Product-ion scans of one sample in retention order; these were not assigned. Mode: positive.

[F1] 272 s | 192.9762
m/z=169.9604 | ab=1000
m/z=151.9474 | ab=549
m/z=107.9586 | ab=437
m/z=135.0430 | ab=295
m/z=153.9493 | ab=197
m/z=192.9743 | ab=159
m/z=150.9380 | ab=119
m/z=170.9640 | ab=119
m/z=167.9670 | ab=115
m/z=167.0371 | ab=102
m/z=188.9867 | ab=98
m/z=173.9852 | ab=95
m/z=124.9634 | ab=85
m/z=147.0929 | ab=85
m/z=106.9475 | ab=78
m/z=152.0644 | ab=78
m/z=169.0076 | ab=78
m/z=109.9555 | ab=75
m/z=182.0018 | ab=71
m/z=171.9544 | ab=64
m/z=174.9527 | ab=61
m/z=149.0215 | ab=58
m/z=170.9353 | ab=58
m/z=178.9216 | ab=58
m/z=128.9347 | ab=54
m/z=168.9643 | ab=54

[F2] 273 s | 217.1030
m/z=217.1054 | ab=1000
m/z=149.0161 | ab=160
m/z=173.9835 | ab=105
m/z=164.0932 | ab=102
m/z=185.0192 | ab=98
m/z=175.0473 | ab=92
m/z=111.0409 | ab=89
m/z=153.1263 | ab=86
m/z=215.0806 | ab=86
m/z=128.9854 | ab=80
m/z=157.9340 | ab=74
m/z=212.9956 | ab=71
m/z=199.1329 | ab=68
m/z=133.9241 | ab=62
m/z=159.0016 | ab=58
m/z=138.9857 | ab=52
m/z=163.1155 | ab=52
m/z=175.9590 | ab=52
m/z=147.9809 | ab=46
m/z=200.1999 | ab=46
m/z=109.9483 | ab=43
m/z=177.0089 | ab=34

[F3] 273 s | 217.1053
m/z=217.1045 | ab=1000
m/z=133.9251 | ab=173
m/z=211.1441 | ab=144
m/z=185.0715 | ab=141
m/z=128.9851 | ab=130
m/z=151.9324 | ab=130
m/z=137.1315 | ab=112
m/z=109.0954 | ab=105
m/z=174.9498 | ab=105
m/z=201.1057 | ab=101
m/z=165.0101 | ab=90
m/z=206.1153 | ab=90
m/z=134.9318 | ab=87
m/z=175.0230 | ab=87
m/z=168.0358 | ab=76
m/z=201.1415 | ab=76
m/z=103.0519 | ab=72
m/z=186.1856 | ab=72
m/z=134.9543 | ab=65
m/z=195.0181 | ab=65
m/z=209.0875 | ab=65
m/z=161.8875 | ab=61
m/z=133.9656 | ab=54
m/z=188.0186 | ab=54

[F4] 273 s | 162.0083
m/z=128.0502 | ab=1000
m/z=142.0568 | ab=618
m/z=102.9677 | ab=600
m/z=139.9802 | ab=600
m/z=150.9493 | ab=600
m/z=118.9724 | ab=491
m/z=160.0682 | ab=491
m/z=117.0514 | ab=436
m/z=149.0638 | ab=436
m/z=98.9548 | ab=418
m/z=90.9758 | ab=400
m/z=84.9561 | ab=382
m/z=101.9493 | ab=364
m/z=123.1190 | ab=345
m/z=89.0400 | ab=309
m/z=143.9158 | ab=291
m/z=145.1055 | ab=255

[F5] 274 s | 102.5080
m/z=97.0273 | ab=1000
m/z=88.0216 | ab=936
m/z=79.0165 | ab=548
m/z=100.0279 | ab=125
m/z=100.0048 | ab=123
m/z=90.9939 | ab=116
m/z=91.9907 | ab=87
m/z=95.0281 | ab=71

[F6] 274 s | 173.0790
m/z=173.0773 | ab=1000
m/z=149.9397 | ab=469
m/z=150.0125 | ab=363
m/z=131.9312 | ab=360
m/z=150.9742 | ab=122
m/z=102.9464 | ab=106
m/z=130.9653 | ab=100
m/z=161.0842 | ab=93
m/z=110.0478 | ab=90
m/z=148.9757 | ab=87
m/z=161.0416 | ab=87
m/z=131.9984 | ab=84
m/z=132.9682 | ab=84
m/z=155.9702 | ab=84
m/z=88.0083 | ab=80
m/z=132.9464 | ab=77
m/z=142.9840 | ab=77
m/z=150.9628 | ab=77
m/z=129.0562 | ab=71
m/z=152.0667 | ab=68
m/z=167.9464 | ab=68
m/z=116.9984 | ab=64
m/z=127.9722 | ab=64
m/z=137.9622 | ab=64
m/z=167.9347 | ab=64
m/z=168.0253 | ab=64
m/z=90.9472 | ab=58
m/z=152.0201 | ab=58

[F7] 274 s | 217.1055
m/z=217.1059 | ab=1000
m/z=177.0000 | ab=251
m/z=133.9278 | ab=227
m/z=93.0708 | ab=203
m/z=195.1200 | ab=159
m/z=200.9712 | ab=145
m/z=192.0225 | ab=140
m/z=212.9590 | ab=140
m/z=137.0547 | ab=135
m/z=119.0892 | ab=126
m/z=157.9390 | ab=126
m/z=151.9318 | ab=121
m/z=151.9811 | ab=121
m/z=170.1867 | ab=121
m/z=166.9500 | ab=116
m/z=147.0660 | ab=111
m/z=151.9035 | ab=111
m/z=150.9628 | ab=101
m/z=160.9436 | ab=101
m/z=205.0714 | ab=101
m/z=176.9454 | ab=92
m/z=174.9570 | ab=87
m/z=192.9864 | ab=87
m/z=195.0242 | ab=77
m/z=150.9946 | ab=63

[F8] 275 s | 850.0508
m/z=807.9982 | ab=1000
m/z=850.0483 | ab=466
m/z=809.0251 | ab=158
m/z=432.7849 | ab=105
m/z=194.9984 | ab=96
m/z=322.9393 | ab=85
m/z=474.8402 | ab=80
m/z=675.9798 | ab=76
m/z=792.9730 | ab=76
m/z=805.3433 | ab=76
m/z=376.1949 | ab=73
m/z=411.9451 | ab=73
m/z=797.5101 | ab=71
m/z=398.9616 | ab=67
m/z=429.0372 | ab=67
m/z=497.1284 | ab=67
m/z=753.6995 | ab=67
m/z=639.5544 | ab=65
m/z=573.1829 | ab=62
m/z=694.4612 | ab=62
m/z=780.2998 | ab=62
m/z=234.8766 | ab=60
m/z=451.9571 | ab=60
m/z=583.9723 | ab=60
m/z=756.1797 | ab=60
m/z=214.1241 | ab=58
m/z=361.7918 | ab=58
m/z=425.0068 | ab=58

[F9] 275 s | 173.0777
m/z=173.0799 | ab=1000
m/z=131.9295 | ab=617
m/z=150.0154 | ab=315
m/z=149.9415 | ab=302
m/z=149.0044 | ab=254
m/z=167.9490 | ab=141
m/z=150.9747 | ab=122
m/z=111.9870 | ab=116
m/z=121.0058 | ab=116
m/z=161.0633 | ab=90
m/z=155.9830 | ab=87
m/z=170.0602 | ab=84
m/z=149.9880 | ab=80
m/z=90.9753 | ab=77
m/z=93.9717 | ab=77
m/z=134.9790 | ab=77
m/z=131.9807 | ab=74
m/z=162.0080 | ab=74
m/z=168.0162 | ab=74
m/z=105.9629 | ab=68
m/z=167.0191 | ab=68
m/z=143.0827 | ab=64
m/z=143.0146 | ab=61
m/z=128.9852 | ab=58
m/z=130.9889 | ab=58

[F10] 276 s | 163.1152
m/z=137.0525 | ab=1000
m/z=163.1153 | ab=750
m/z=149.0638 | ab=576
m/z=128.0487 | ab=380
m/z=151.0667 | ab=370
m/z=119.9783 | ab=359
m/z=118.9559 | ab=337
m/z=149.0325 | ab=337
m/z=117.0695 | ab=326
m/z=160.0736 | ab=315
m/z=98.9749 | ab=283
m/z=84.9584 | ab=272
m/z=93.0352 | ab=250
m/z=147.8159 | ab=250
m/z=150.9471 | ab=250
m/z=107.0676 | ab=239
m/z=144.9142 | ab=207
m/z=124.1113 | ab=185
m/z=145.1068 | ab=185
m/z=134.9725 | ab=163

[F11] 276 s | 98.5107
m/z=96.0083 | ab=1000
m/z=87.0026 | ab=994
m/z=77.9984 | ab=79
m/z=95.0100 | ab=79
m/z=97.0086 | ab=71
m/z=90.9423 | ab=54

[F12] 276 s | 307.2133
m/z=307.2126 | ab=1000
m/z=155.0116 | ab=289
m/z=171.0143 | ab=265
m/z=120.9991 | ab=201
m/z=221.1220 | ab=189
m/z=283.1056 | ab=189
m/z=153.0028 | ab=177
m/z=137.0062 | ab=173
m/z=223.1152 | ab=169
m/z=224.1201 | ab=165
m/z=135.1187 | ab=149
m/z=123.0856 | ab=141
m/z=119.0836 | ab=129
m/z=219.8741 | ab=120
m/z=157.0182 | ab=112
m/z=191.9747 | ab=112
m/z=246.1401 | ab=112
m/z=261.0388 | ab=112
m/z=254.7572 | ab=108
m/z=305.2756 | ab=108
m/z=205.1117 | ab=104
m/z=222.9772 | ab=104
m/z=279.0730 | ab=104
m/z=123.1147 | ab=100
m/z=236.9328 | ab=100
m/z=243.0515 | ab=100
m/z=269.1438 | ab=100
m/z=282.8877 | ab=100

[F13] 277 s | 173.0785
m/z=173.0800 | ab=1000
m/z=149.9378 | ab=396
m/z=131.9305 | ab=350
m/z=148.9770 | ab=265
m/z=109.9594 | ab=160
m/z=150.0120 | ab=160
m/z=150.9742 | ab=154
m/z=167.9498 | ab=154
m/z=132.0035 | ab=141
m/z=95.0844 | ab=124
m/z=119.0144 | ab=118
m/z=159.0721 | ab=111
m/z=161.0335 | ab=111
m/z=159.0186 | ab=101
m/z=149.9666 | ab=98
m/z=160.0512 | ab=91
m/z=142.0613 | ab=88
m/z=165.9831 | ab=88
m/z=116.9706 | ab=82
m/z=136.9321 | ab=82
m/z=139.0138 | ab=78
m/z=168.0301 | ab=72
m/z=151.9695 | ab=65
m/z=153.9497 | ab=65
m/z=133.9673 | ab=62
m/z=162.0248 | ab=39
m/z=127.1029 | ab=36

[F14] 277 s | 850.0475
m/z=807.9954 | ab=1000
m/z=850.0373 | ab=350
m/z=675.9825 | ab=257
m/z=808.9969 | ab=243
m/z=451.9526 | ab=186
m/z=452.9363 | ab=116
m/z=236.9583 | ab=110
m/z=173.9909 | ab=107
m/z=808.9332 | ab=104
m/z=343.1671 | ab=102
m/z=225.1373 | ab=90
m/z=236.0050 | ab=90
m/z=441.9382 | ab=90
m/z=465.2054 | ab=85
m/z=636.9866 | ab=85
m/z=582.8724 | ab=82
m/z=672.0380 | ab=82
m/z=767.1587 | ab=82
m/z=245.9392 | ab=79
m/z=594.4070 | ab=79
m/z=789.0025 | ab=79
m/z=700.4279 | ab=76
m/z=308.0876 | ab=73
m/z=462.0112 | ab=73
m/z=402.2025 | ab=71
m/z=526.5657 | ab=71
m/z=131.9292 | ab=68
m/z=298.9483 | ab=65

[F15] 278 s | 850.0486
m/z=807.9993 | ab=1000
m/z=850.0540 | ab=330
m/z=808.9993 | ab=178
m/z=809.0506 | ab=103
m/z=509.9394 | ab=96
m/z=675.9784 | ab=94
m/z=806.8844 | ab=84
m/z=846.9949 | ab=80
m/z=808.8218 | ab=77
m/z=723.2723 | ab=68
m/z=441.3218 | ab=66
m/z=813.2442 | ab=66
m/z=297.9253 | ab=63
m/z=523.9565 | ab=63
m/z=677.0051 | ab=63
m/z=483.9389 | ab=61
m/z=513.1343 | ab=61
m/z=769.2758 | ab=61
m/z=800.9484 | ab=61
m/z=306.0830 | ab=59
m/z=399.2457 | ab=59
m/z=394.8704 | ab=56
m/z=645.5140 | ab=54
m/z=655.9931 | ab=54
m/z=834.9750 | ab=54
m/z=265.2527 | ab=52
m/z=336.9295 | ab=52
m/z=366.9141 | ab=52

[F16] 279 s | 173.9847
m/z=150.0137 | ab=1000
m/z=131.9999 | ab=536
m/z=131.9287 | ab=464
m/z=149.9395 | ab=449
m/z=173.9886 | ab=306
m/z=151.9341 | ab=219
m/z=155.9714 | ab=219
m/z=167.9496 | ab=214
m/z=136.1161 | ab=209
m/z=80.9894 | ab=199
m/z=130.9644 | ab=168
m/z=132.9596 | ab=163
m/z=160.9949 | ab=163
m/z=170.0600 | ab=163
m/z=155.1053 | ab=148
m/z=171.0090 | ab=143
m/z=143.9740 | ab=133
m/z=126.9742 | ab=102
m/z=151.0177 | ab=102
m/z=140.9484 | ab=97
m/z=141.9587 | ab=66
m/z=116.0725 | ab=61

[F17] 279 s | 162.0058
m/z=129.9833 | ab=1000
m/z=139.9836 | ab=954
m/z=149.0622 | ab=954
m/z=119.9810 | ab=791
m/z=95.0071 | ab=768
m/z=134.9826 | ab=744
m/z=151.0686 | ab=744
m/z=128.0522 | ab=698
m/z=162.0026 | ab=651
m/z=127.0951 | ab=558
m/z=143.9952 | ab=488
m/z=137.9870 | ab=395
m/z=146.0670 | ab=326

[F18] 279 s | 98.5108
m/z=87.0026 | ab=1000
m/z=96.0079 | ab=466
m/z=86.0027 | ab=109
m/z=90.0068 | ab=68
m/z=88.9519 | ab=49
m/z=97.0077 | ab=41
m/z=77.9983 | ab=39

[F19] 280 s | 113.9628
m/z=113.9623 | ab=1000
m/z=90.9988 | ab=276
m/z=90.9475 | ab=260
m/z=103.0109 | ab=127
m/z=100.0080 | ab=91
m/z=100.9413 | ab=72
m/z=99.0040 | ab=66
m/z=91.9436 | ab=64
m/z=91.9972 | ab=64
m/z=102.0086 | ab=64
m/z=109.0332 | ab=58
m/z=102.9607 | ab=52
m/z=103.9479 | ab=50
m/z=108.9590 | ab=44

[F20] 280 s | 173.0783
m/z=173.0784 | ab=1000
m/z=150.0135 | ab=561
m/z=149.9383 | ab=309
m/z=153.9538 | ab=292
m/z=144.0014 | ab=208
m/z=132.0087 | ab=185
m/z=131.9251 | ab=181
m/z=151.9378 | ab=178
m/z=128.9696 | ab=117
m/z=119.0294 | ab=111
m/z=128.1081 | ab=107
m/z=167.0104 | ab=104
m/z=109.9569 | ab=94
m/z=160.9734 | ab=91
m/z=131.9425 | ab=87
m/z=149.0046 | ab=87
m/z=131.9759 | ab=81
m/z=148.9693 | ab=81
m/z=150.9713 | ab=77
m/z=150.9451 | ab=74
m/z=131.0034 | ab=67
m/z=139.9639 | ab=67
m/z=157.9751 | ab=67
m/z=114.9525 | ab=64
m/z=129.9970 | ab=64
m/z=133.9257 | ab=57
m/z=169.0112 | ab=54
m/z=154.9619 | ab=50

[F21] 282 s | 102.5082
m/z=88.0215 | ab=1000
m/z=79.0161 | ab=685
m/z=97.0261 | ab=390
m/z=100.0232 | ab=96
m/z=86.0576 | ab=93

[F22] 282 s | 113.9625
m/z=113.9624 | ab=1000
m/z=90.9467 | ab=556
m/z=100.0059 | ab=161
m/z=90.9986 | ab=156
m/z=100.9417 | ab=140
m/z=103.0060 | ab=124
m/z=93.0005 | ab=76
m/z=108.9591 | ab=53

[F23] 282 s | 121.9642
m/z=121.9631 | ab=1000
m/z=111.9691 | ab=283
m/z=119.0270 | ab=151
m/z=111.0375 | ab=147
m/z=96.9974 | ab=136
m/z=110.0280 | ab=128
m/z=108.9352 | ab=97
m/z=113.9629 | ab=85
m/z=90.9487 | ab=74
m/z=102.8904 | ab=70
m/z=80.9278 | ab=47

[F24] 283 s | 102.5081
m/z=88.0216 | ab=1000
m/z=79.0168 | ab=393
m/z=97.0266 | ab=331
m/z=100.0294 | ab=190
m/z=100.0094 | ab=145
m/z=90.9993 | ab=138
m/z=77.0104 | ab=100
m/z=84.9565 | ab=55
m/z=85.0380 | ab=48

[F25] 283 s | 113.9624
m/z=113.9607 | ab=1000
m/z=90.9464 | ab=575
m/z=90.9996 | ab=199
m/z=100.9404 | ab=180
m/z=99.0148 | ab=81
m/z=112.0125 | ab=81
m/z=85.0583 | ab=73
m/z=87.0035 | ab=67

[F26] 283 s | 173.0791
m/z=173.0784 | ab=1000
m/z=150.0145 | ab=443
m/z=149.9398 | ab=256
m/z=131.9280 | ab=221
m/z=131.0341 | ab=210
m/z=121.0175 | ab=172
m/z=124.9995 | ab=141
m/z=148.9999 | ab=141
m/z=90.9003 | ab=126
m/z=150.9677 | ab=126
m/z=121.0005 | ab=115
m/z=130.9898 | ab=115
m/z=125.9637 | ab=111
m/z=144.9994 | ab=111
m/z=167.9513 | ab=111
m/z=113.9662 | ab=107
m/z=133.9279 | ab=107
m/z=142.0338 | ab=107
m/z=127.9600 | ab=99
m/z=131.9505 | ab=92
m/z=165.9451 | ab=92
m/z=132.9362 | ab=88
m/z=162.9894 | ab=88
m/z=167.8146 | ab=88
m/z=168.2050 | ab=88
m/z=84.9572 | ab=76
m/z=139.0196 | ab=73
m/z=142.9541 | ab=65

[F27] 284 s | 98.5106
m/z=96.0086 | ab=1000
m/z=87.0029 | ab=938
m/z=77.9975 | ab=118
m/z=86.0029 | ab=67

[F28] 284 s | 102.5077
m/z=88.0224 | ab=1000
m/z=97.0258 | ab=412
m/z=79.0151 | ab=297
m/z=101.0055 | ab=98
m/z=90.9984 | ab=89
m/z=100.0313 | ab=86
m/z=84.9572 | ab=62

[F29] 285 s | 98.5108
m/z=87.0026 | ab=1000
m/z=96.0079 | ab=594
m/z=77.9971 | ab=240
m/z=88.0217 | ab=77
m/z=86.0045 | ab=56
m/z=90.9485 | ab=52

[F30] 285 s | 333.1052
m/z=333.1066 | ab=1000
m/z=230.0477 | ab=418
m/z=268.9342 | ab=173
m/z=331.2061 | ab=119
m/z=284.9392 | ab=108
m/z=306.8785 | ab=108
m/z=210.0504 | ab=102
m/z=243.0446 | ab=91
m/z=285.8825 | ab=91
m/z=84.9585 | ab=88
m/z=143.0892 | ab=85
m/z=309.8982 | ab=85
m/z=244.9582 | ab=82
m/z=172.9621 | ab=80
m/z=315.0826 | ab=80
m/z=172.0493 | ab=74
m/z=271.9541 | ab=74
m/z=291.0912 | ab=74
m/z=131.0015 | ab=71
m/z=171.1173 | ab=71
m/z=284.0516 | ab=71
m/z=247.0848 | ab=68
m/z=295.1038 | ab=68
m/z=311.8202 | ab=68
m/z=214.0529 | ab=65
m/z=166.0084 | ab=62
m/z=302.0320 | ab=62
m/z=186.9530 | ab=60

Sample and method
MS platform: maXis
Run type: blank
Dataset: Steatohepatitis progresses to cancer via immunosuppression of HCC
